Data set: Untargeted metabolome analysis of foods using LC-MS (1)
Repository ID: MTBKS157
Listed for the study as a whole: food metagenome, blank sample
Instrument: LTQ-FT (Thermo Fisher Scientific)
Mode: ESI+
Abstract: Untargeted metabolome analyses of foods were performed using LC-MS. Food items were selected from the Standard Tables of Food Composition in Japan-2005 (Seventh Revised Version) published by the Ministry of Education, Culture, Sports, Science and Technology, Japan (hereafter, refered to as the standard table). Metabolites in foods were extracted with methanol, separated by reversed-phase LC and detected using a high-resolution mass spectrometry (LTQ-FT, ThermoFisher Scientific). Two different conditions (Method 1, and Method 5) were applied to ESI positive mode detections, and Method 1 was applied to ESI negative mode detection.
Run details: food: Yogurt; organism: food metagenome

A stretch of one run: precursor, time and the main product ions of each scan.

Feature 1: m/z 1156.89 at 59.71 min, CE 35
1143.6117 (17), 1141.8209 (100), 1036.6689 (13), 828.8300 (34)

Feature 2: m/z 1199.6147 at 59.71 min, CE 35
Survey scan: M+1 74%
1180.1365 (26), 1163.2806 (8), 1081.3684 (9), 1034.4890 (100), 1000.6255 (6), 935.0182 (16), 808.5430 (11), 806.4690 (18), 772.6158 (17), 735.5182 (91), 717.3037 (13), 709.3962 (47), 706.4669 (7), 691.5367 (9), 681.4229 (11), 638.4978 (6), 570.2918 (25), 542.4742 (12), 541.3840 (8), 514.2516 (5), 507.4242 (7), 491.3377 (30)

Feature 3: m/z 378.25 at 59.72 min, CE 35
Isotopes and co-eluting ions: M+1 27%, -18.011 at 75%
369.8743 (30), 360.9670 (63), 359.9571 (100), 358.0231 (15), 356.9962 (22), 346.8902 (22), 343.0208 (35), 336.8278 (14), 329.2065 (10), 324.0584 (9), 321.0609 (14), 293.9485 (11), 288.8933 (37), 269.8423 (24), 253.8677 (20), 224.9719 (10), 211.0792 (15), 179.0704 (13), 157.0650 (15), 151.1105 (16), 144.8602 (19), 111.0197 (10)

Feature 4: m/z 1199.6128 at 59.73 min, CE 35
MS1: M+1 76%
1137.2330 (3), 1034.3495 (74), 1016.3140 (8), 963.6008 (4), 935.8301 (5), 927.7592 (8), 919.7783 (8), 905.7855 (10), 892.5637 (7), 836.5420 (4), 808.6733 (5), 806.4125 (11), 740.4843 (8), 735.4861 (100), 711.4543 (5), 709.4848 (14), 681.3977 (7), 570.4568 (21), 524.2321 (7), 491.2773 (11), 465.2366 (5), 445.2629 (5)

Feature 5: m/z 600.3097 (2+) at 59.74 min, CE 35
1140.5277 (6), 1085.9155 (16), 1034.6331 (40), 1033.9065 (15), 935.4282 (25), 806.4397 (15), 735.4604 (100), 715.6900 (5), 709.3810 (62), 658.5097 (4), 589.2662 (15), 583.1259 (15), 582.4648 (17), 581.4120 (19), 559.0090 (5), 555.9977 (10), 491.4644 (49), 470.0816 (13), 465.1962 (65), 436.9745 (19)

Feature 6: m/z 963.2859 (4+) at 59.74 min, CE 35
1998.9486 (100), 1996.7025 (9), 1994.7904 (8), 1993.2415 (44), 1991.9606 (12), 1990.0155 (13), 1987.0114 (7), 1978.8488 (6), 1976.6617 (11), 1968.7992 (21), 1967.6796 (10), 1965.7084 (6), 1964.5647 (28), 1960.8274 (5), 1956.7208 (6), 1954.4525 (11), 1933.8031 (10), 1921.2111 (11), 1895.3890 (15), 1207.1498 (7), 1195.3157 (7), 919.2672 (6)

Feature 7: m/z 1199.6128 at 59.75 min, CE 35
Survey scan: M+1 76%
1177.7407 (7), 1035.5999 (24), 1034.5687 (89), 1016.5714 (8), 989.2639 (7), 937.4021 (5), 936.5040 (7), 935.3114 (14), 905.4055 (6), 807.5208 (9), 806.5339 (17), 736.4871 (26), 735.3992 (100), 710.3485 (14), 709.2906 (34), 681.4130 (11), 602.5658 (6), 570.4489 (15), 492.3769 (6), 491.2497 (28), 472.1435 (9), 471.3546 (8)

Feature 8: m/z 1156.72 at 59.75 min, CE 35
1123.7435 (48), 1119.8945 (23), 1116.2727 (70), 1058.9902 (23), 1056.9296 (90), 1054.5588 (48), 1053.7396 (18), 1053.1045 (100), 863.9207 (68), 855.7469 (16), 811.6314 (13), 654.8071 (41), 554.3784 (63)

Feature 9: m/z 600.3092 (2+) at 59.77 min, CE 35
1034.5802 (90), 935.5368 (36), 806.3533 (19), 735.4035 (74), 709.3229 (100), 638.6010 (7), 583.1299 (14), 579.6781 (7), 563.7164 (7), 562.4316 (11), 551.0170 (9), 543.2553 (9), 536.3849 (13), 512.5387 (8), 509.4308 (5), 503.0395 (14), 491.4282 (51), 477.1224 (7), 469.1306 (7), 465.3621 (80), 394.1616 (13), 247.1421 (6)

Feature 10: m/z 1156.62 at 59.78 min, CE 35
1138.5713 (71), 1136.5338 (62), 1134.7391 (79), 1133.1868 (100), 1119.7136 (66), 1019.8293 (26), 1018.3169 (47), 987.5778 (19), 694.3799 (14)

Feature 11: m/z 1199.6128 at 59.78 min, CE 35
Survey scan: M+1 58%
1181.6344 (13), 1035.6415 (22), 1034.5439 (77), 1016.6672 (8), 936.2970 (11), 935.3517 (23), 908.3711 (12), 806.3055 (23), 765.1808 (7), 736.5253 (38), 735.4705 (100), 717.4839 (6), 710.3743 (12), 709.5151 (58), 681.1826 (11), 571.3085 (9), 570.1322 (18), 542.5812 (6), 492.6014 (8), 491.4291 (22), 473.3625 (9), 471.3426 (8)

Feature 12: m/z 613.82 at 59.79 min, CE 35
604.8331 (44), 596.0406 (38), 595.0320 (50), 585.0004 (6), 576.7777 (100), 573.3640 (12), 570.3203 (14), 568.8041 (12), 567.1375 (19), 560.2662 (14), 517.1357 (15), 515.9783 (10), 515.3054 (14), 489.4354 (5), 482.4649 (26), 455.0297 (17), 448.8043 (14), 439.4631 (19), 381.2734 (41), 366.9029 (11), 365.4361 (12)

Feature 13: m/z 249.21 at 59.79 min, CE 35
231.0700 (16), 193.1688 (4), 190.8146 (4), 174.9455 (6), 172.9529 (100), 116.9143 (7), 114.8631 (28)

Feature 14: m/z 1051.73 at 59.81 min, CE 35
1033.8011 (26), 922.5260 (100), 684.7227 (25)

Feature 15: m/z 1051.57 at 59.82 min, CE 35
1009.1216 (52), 990.4189 (45), 977.4598 (29), 943.1779 (100), 937.8284 (40)

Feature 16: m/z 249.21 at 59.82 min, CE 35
231.2469 (10), 221.2069 (8), 193.0670 (4), 174.8185 (15), 173.0136 (100), 135.0154 (8), 114.8416 (48)

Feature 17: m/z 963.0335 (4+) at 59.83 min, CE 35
1997.8424 (13), 1996.4413 (14), 1993.2570 (5), 1989.9735 (11), 1988.3729 (100), 1986.7756 (10), 1983.5408 (4), 1980.7338 (7), 1977.4420 (25), 1974.6237 (10), 1969.9545 (5), 1968.5092 (43), 1957.5614 (10), 1930.5897 (12), 1921.8888 (6), 1917.3679 (5), 1913.4596 (5), 1909.1189 (5), 1207.4163 (7), 1130.6168 (5), 1127.8427 (4), 1036.7937 (4)

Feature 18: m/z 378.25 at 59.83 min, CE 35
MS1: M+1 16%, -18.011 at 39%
360.8623 (100), 360.0840 (67), 347.0768 (19), 342.9578 (40), 310.8803 (13), 289.0071 (47), 273.7837 (8), 269.2599 (16), 239.1978 (10), 225.2279 (12), 216.7673 (19), 193.0172 (10), 189.1254 (10), 174.9853 (14), 173.0809 (10), 169.1653 (13), 164.8661 (8), 163.1302 (9), 143.1614 (10), 136.8956 (12), 130.8437 (10), 123.0382 (9)

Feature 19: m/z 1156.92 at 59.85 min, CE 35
1134.8989 (62), 1120.2322 (90), 1070.3568 (17), 1057.1272 (43), 1034.6488 (100), 816.8296 (52), 356.1639 (13)

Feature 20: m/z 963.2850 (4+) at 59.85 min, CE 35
1997.2971 (24), 1993.5261 (18), 1990.7457 (11), 1984.0106 (100), 1982.0364 (12), 1981.2123 (15), 1976.2040 (19), 1958.7083 (14), 1955.5219 (12), 1950.4640 (21), 1945.4684 (11), 1932.3674 (25), 1899.5779 (13), 1894.7242 (17), 1244.9723 (18), 1207.2908 (50), 1137.2842 (28), 1130.7917 (15), 940.6142 (11), 933.9536 (31), 919.3137 (13), 905.6085 (24)

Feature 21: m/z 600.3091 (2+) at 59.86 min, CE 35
1034.5494 (65), 935.6135 (40), 806.5807 (10), 750.6375 (6), 736.8712 (6), 735.4515 (100), 709.3621 (63), 638.5633 (5), 574.1373 (9), 573.0178 (6), 569.1031 (11), 562.2625 (13), 517.7825 (48), 492.6301 (10), 491.4511 (43), 465.1847 (48), 441.3083 (9), 437.5178 (9), 399.3545 (5), 394.3057 (17), 295.1502 (8), 199.1090 (5)

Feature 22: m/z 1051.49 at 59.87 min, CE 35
1014.8323 (66), 1004.8691 (79), 743.3030 (100)

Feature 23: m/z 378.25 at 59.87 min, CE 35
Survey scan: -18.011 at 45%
361.1831 (100), 360.1981 (75), 346.8365 (24), 342.7381 (74), 329.1387 (19), 294.3608 (10), 291.1957 (37), 289.0298 (35), 278.8834 (7), 275.2627 (9), 266.3278 (12), 257.9267 (11), 225.1714 (8), 223.1667 (7), 211.1375 (14), 165.1216 (18), 157.0706 (18), 145.0238 (12), 141.0374 (9), 126.9684 (7), 120.9700 (9), 107.0537 (10)

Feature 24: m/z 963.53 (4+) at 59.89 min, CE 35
1996.3707 (28), 1995.5714 (14), 1992.7595 (100), 1987.6830 (7), 1984.9591 (15), 1982.2501 (46), 1981.3517 (17), 1967.1930 (10), 1966.2545 (10), 1956.2551 (7), 1943.3451 (14), 1938.7189 (8), 1930.8649 (14), 1930.1550 (7), 1920.0466 (5), 1877.9733 (7), 1378.8363 (9), 1207.2408 (7), 1137.1744 (5), 934.0839 (15), 919.5436 (10), 900.2612 (8)

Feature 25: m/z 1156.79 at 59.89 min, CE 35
1138.8134 (61), 1093.2368 (47), 1078.1880 (100), 930.3413 (53), 866.7988 (48), 682.2056 (83)

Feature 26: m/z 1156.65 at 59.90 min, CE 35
1103.9309 (100), 1094.0637 (16)

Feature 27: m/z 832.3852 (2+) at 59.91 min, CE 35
1557.6400 (100), 1146.7522 (89), 903.1988 (13), 902.2930 (71), 814.9132 (16), 660.0493 (22), 652.0378 (94), 553.9634 (16), 281.0484 (45), 277.1861 (17)

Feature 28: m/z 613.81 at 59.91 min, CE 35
596.6354 (23), 593.2764 (100), 579.5276 (9), 555.4926 (8), 469.2768 (13), 367.9308 (13), 365.3461 (19), 336.9871 (12), 201.0930 (9)

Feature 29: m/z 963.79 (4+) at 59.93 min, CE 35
1999.0710 (77), 1995.9114 (31), 1994.7843 (50), 1990.8793 (57), 1987.5393 (18), 1985.9767 (21), 1979.6261 (35), 1975.4684 (100), 1973.1281 (16), 1965.9420 (31), 1961.5110 (21), 1956.0188 (60), 1950.6750 (24), 1945.6490 (30), 1939.1184 (86), 1938.2670 (47), 1933.2469 (16), 1839.7872 (18), 1207.4764 (24), 933.7661 (23), 919.9417 (14), 919.3054 (22)

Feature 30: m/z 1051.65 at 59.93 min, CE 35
969.7625 (78), 962.9685 (38), 840.7515 (42), 830.4873 (100)

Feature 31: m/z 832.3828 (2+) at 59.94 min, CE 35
1650.3615 (44), 1578.0358 (13), 1078.5648 (40), 1005.1382 (52), 991.1386 (85), 796.5366 (36), 788.1934 (100), 786.1274 (35), 770.4398 (52), 764.6542 (43), 740.0009 (42), 355.0383 (45)

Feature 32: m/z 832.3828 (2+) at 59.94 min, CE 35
1078.9778 (75), 990.1763 (100), 822.9643 (41), 734.0651 (14), 678.0461 (17), 500.3329 (12), 251.0265 (24)

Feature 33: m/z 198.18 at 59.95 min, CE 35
180.1058 (27), 163.1387 (32), 162.2006 (19), 156.9102 (8), 156.0902 (20), 138.9288 (10), 135.1250 (16), 127.8977 (32), 125.0782 (20), 121.0933 (47), 114.0876 (16), 110.9576 (46), 109.0663 (18), 106.9491 (35), 99.9943 (14), 98.9464 (8), 96.8591 (100), 95.0008 (44), 93.0032 (28), 82.9357 (79), 80.9500 (37), 68.9549 (19)

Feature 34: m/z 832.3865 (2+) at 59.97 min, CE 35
1422.2871 (12), 1214.0771 (27), 1024.9545 (100), 744.7679 (20), 740.0146 (31), 693.6923 (74), 609.8399 (25), 281.4030 (19)

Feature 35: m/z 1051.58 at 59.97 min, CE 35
487.1711 (100)

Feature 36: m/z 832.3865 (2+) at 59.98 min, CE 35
1521.0710 (7), 1079.0804 (100), 980.3420 (73), 787.9432 (20), 706.2501 (31), 589.7765 (12)

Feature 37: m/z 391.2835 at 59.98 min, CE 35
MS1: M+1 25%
375.0935 (42), 374.1934 (17), 360.6791 (11), 356.8268 (30), 343.9763 (27), 343.0976 (62), 303.1609 (19), 289.0307 (10), 280.0497 (24), 279.1536 (40), 260.9822 (9), 255.2159 (9), 233.2776 (28), 225.0526 (14), 199.0390 (10), 193.1062 (13), 167.1756 (22), 164.9361 (12), 163.0580 (14), 150.0958 (26), 148.8754 (100), 124.9854 (13)

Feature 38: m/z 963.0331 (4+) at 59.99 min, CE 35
1999.1917 (100), 1996.9620 (34), 1986.6896 (36), 1981.5315 (22), 1955.2250 (34), 1947.8136 (41), 1945.9698 (19), 1943.8698 (28), 1936.8752 (30), 1919.9535 (64), 1872.3070 (53), 1838.8434 (46), 1825.1023 (19), 1810.2346 (35), 1207.5908 (46), 1195.4603 (19), 1137.4172 (75), 1036.6702 (29), 934.2814 (55), 919.6063 (55), 905.9307 (20), 900.9164 (17)

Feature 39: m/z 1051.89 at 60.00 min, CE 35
1011.2402 (100), 993.5045 (36), 873.7080 (12), 782.3623 (11), 722.3506 (35), 471.0352 (8), 467.6597 (9)

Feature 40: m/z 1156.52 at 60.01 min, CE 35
1138.8362 (100), 890.8037 (59), 788.4579 (48)

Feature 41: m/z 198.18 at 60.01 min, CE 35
182.9959 (9), 181.2085 (43), 163.0641 (23), 157.0942 (55), 154.1271 (29), 152.0250 (37), 135.0958 (22), 124.9282 (32), 121.1491 (71), 114.0336 (33), 110.9509 (38), 100.1186 (38), 98.0415 (9), 96.9922 (58), 95.0822 (34), 92.9944 (46), 86.0433 (17), 83.0403 (100), 80.9462 (18), 78.9545 (9), 70.9008 (15), 70.0618 (20)

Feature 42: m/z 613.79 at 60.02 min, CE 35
597.9705 (31), 595.6071 (50), 593.1293 (14), 578.1017 (17), 569.2464 (100), 567.3834 (25), 559.8568 (14), 558.5352 (25), 555.5707 (46), 553.5528 (53), 522.4332 (12), 517.3447 (26), 474.8694 (11), 455.1844 (89), 412.8749 (27), 410.3061 (11), 367.3872 (18), 356.0479 (27), 353.1608 (27), 337.3487 (27), 305.3370 (17), 253.0791 (30)

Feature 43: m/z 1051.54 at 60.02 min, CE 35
974.2146 (100), 623.4088 (74)

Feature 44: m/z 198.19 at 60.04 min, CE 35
179.9005 (54), 170.1246 (23), 163.0376 (68), 156.1877 (42), 139.1366 (22), 127.9935 (26), 125.0155 (41), 124.0947 (16), 121.1180 (64), 114.0089 (43), 111.0454 (26), 110.0788 (26), 109.1057 (19), 107.0712 (61), 100.0072 (51), 97.0072 (100), 94.9933 (39), 93.0495 (77), 84.0399 (22), 82.9743 (86), 80.9959 (45), 72.0021 (14)

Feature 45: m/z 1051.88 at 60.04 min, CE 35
999.8457 (100), 888.6064 (76), 455.9295 (11), 347.0296 (11)

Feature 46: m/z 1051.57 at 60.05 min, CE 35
1043.1948 (100), 1030.7988 (8), 1021.9403 (65), 1016.4602 (66), 1006.0347 (15), 899.8966 (22), 796.8201 (51), 561.2543 (38), 392.0928 (40)

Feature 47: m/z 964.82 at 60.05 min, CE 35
937.0892 (7), 935.4573 (24), 934.6772 (55), 923.6108 (15), 921.1182 (26), 920.0228 (100), 910.7150 (13), 900.9925 (22), 872.6447 (14), 868.8670 (85), 863.0836 (8), 854.4142 (22), 799.5818 (8), 725.2407 (8), 677.4243 (15), 672.6942 (10), 638.8684 (11), 581.5005 (8), 577.2513 (20), 547.9836 (14), 534.7972 (11), 401.3143 (7)

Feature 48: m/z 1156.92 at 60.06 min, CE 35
1123.2487 (41), 1122.6152 (100), 1084.8352 (11), 1078.5131 (18), 840.3723 (12), 533.3528 (11)

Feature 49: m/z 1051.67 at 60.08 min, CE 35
1036.9354 (23), 1023.8088 (18), 1019.9155 (100), 1019.2283 (54), 803.6896 (75), 740.8578 (45)

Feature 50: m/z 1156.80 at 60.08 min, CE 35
1138.6615 (62), 1136.7847 (29), 1127.5657 (100), 1126.6526 (16), 677.7301 (10)

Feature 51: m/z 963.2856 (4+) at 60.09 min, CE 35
1997.9221 (100), 1991.3295 (12), 1988.7548 (7), 1987.7732 (37), 1979.3293 (16), 1977.0392 (6), 1973.6711 (5), 1966.6927 (9), 1963.6677 (23), 1929.0583 (5), 1911.8141 (30), 1897.0807 (4), 1872.8997 (5), 1207.3868 (20), 1137.4545 (6), 1094.8290 (5), 1037.2197 (5), 984.7549 (5), 934.1752 (17), 919.4838 (8), 905.9063 (5), 900.1825 (5)

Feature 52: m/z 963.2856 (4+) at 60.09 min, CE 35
1997.0844 (17), 1989.5651 (100), 1983.6716 (97), 1982.6404 (18), 1980.9220 (45), 1979.8312 (15), 1974.9933 (16), 1972.7040 (18), 1966.7516 (23), 1961.3566 (45), 1959.5408 (63), 1954.5448 (77), 1947.4324 (41), 1944.9011 (15), 1926.4156 (38), 1913.8007 (21), 1207.5918 (15), 1152.0671 (15), 1052.9829 (14), 984.5331 (15), 933.8616 (53), 900.2042 (36)

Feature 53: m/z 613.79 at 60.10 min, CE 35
595.1832 (95), 592.4188 (61), 591.0535 (90), 583.4806 (57), 578.3310 (65), 576.1907 (45), 571.8705 (79), 567.4443 (50), 564.4844 (82), 555.3210 (37), 548.0977 (100), 539.5423 (46), 530.7557 (41), 526.5746 (65), 524.1425 (77), 513.1794 (59), 498.2665 (48), 495.8899 (44), 467.3711 (57), 456.9650 (33), 415.7459 (65), 268.8261 (33)

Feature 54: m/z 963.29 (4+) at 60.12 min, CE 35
1998.1868 (27), 1993.0602 (100), 1991.6598 (29), 1983.5970 (19), 1980.9896 (7), 1977.5490 (16), 1975.9945 (10), 1974.8185 (4), 1957.0295 (9), 1947.9015 (13), 1946.6848 (14), 1934.7113 (11), 1920.9269 (7), 1919.1566 (19), 1902.8368 (7), 1896.1310 (4), 1859.3322 (10), 1835.2235 (6), 1207.3192 (9), 1137.1478 (9), 1036.9331 (10), 934.0229 (4)

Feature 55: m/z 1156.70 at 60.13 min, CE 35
1138.7562 (100), 1119.3934 (75), 1087.0536 (8), 1084.4023 (43), 1064.1964 (22), 920.1670 (7), 626.4746 (6), 551.4758 (7), 488.9489 (5)

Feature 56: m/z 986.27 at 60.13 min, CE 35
971.1246 (30), 969.9749 (34), 964.5889 (21), 949.9651 (36), 947.7521 (31), 946.6908 (9), 939.8008 (36), 895.6232 (100), 887.5183 (17), 863.1614 (41), 861.1398 (14), 791.9891 (48), 751.6777 (20), 517.8950 (18), 504.0011 (36)

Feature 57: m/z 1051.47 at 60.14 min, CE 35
895.3519 (100), 611.1554 (55)

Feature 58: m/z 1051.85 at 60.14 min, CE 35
1033.9911 (12), 1033.2031 (10), 1026.1271 (100), 1008.0217 (8), 989.6521 (16), 963.2798 (18), 841.6176 (18), 829.4698 (6), 791.3748 (6)

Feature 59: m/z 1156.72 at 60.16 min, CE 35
1131.9448 (100), 1128.9272 (31), 1109.4558 (22), 918.7307 (36), 727.8175 (41)

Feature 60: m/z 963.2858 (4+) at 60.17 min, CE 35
1996.2419 (8), 1995.2377 (10), 1993.1200 (31), 1987.1111 (9), 1983.0092 (7), 1979.7922 (16), 1978.2462 (100), 1973.9167 (8), 1971.7260 (93), 1968.0031 (25), 1966.1776 (18), 1961.6288 (33), 1956.7865 (8), 1950.2738 (9), 1945.8884 (15), 1940.0125 (14), 1918.3392 (13), 1907.1115 (27), 1891.5927 (16), 1206.9849 (7), 1074.1801 (5), 1036.7347 (11)

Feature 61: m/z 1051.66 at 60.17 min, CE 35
924.5360 (32), 840.5121 (100)

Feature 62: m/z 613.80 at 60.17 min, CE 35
604.7227 (80), 596.4653 (26), 595.3677 (100), 594.2182 (13), 577.6201 (60), 569.2293 (14), 556.3925 (79), 555.6303 (23), 552.9733 (11), 550.4482 (79), 542.9913 (37), 517.9749 (18), 515.2811 (25), 497.4249 (34), 469.6877 (24), 467.5439 (21), 455.4584 (58), 452.2974 (19), 433.2375 (15), 271.2523 (21), 233.0327 (73), 200.0724 (14)

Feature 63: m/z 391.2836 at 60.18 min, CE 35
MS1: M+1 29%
375.1726 (34), 374.1516 (100), 357.0993 (29), 356.2773 (13), 347.1058 (17), 342.7382 (12), 325.2655 (6), 322.0505 (17), 279.8478 (28), 278.9210 (42), 262.1125 (12), 261.2293 (28), 217.2495 (19), 206.0490 (11), 204.8540 (18), 185.1284 (25), 175.1237 (8), 172.9586 (12), 167.0277 (39), 149.9597 (26), 149.0245 (54), 123.0106 (16)
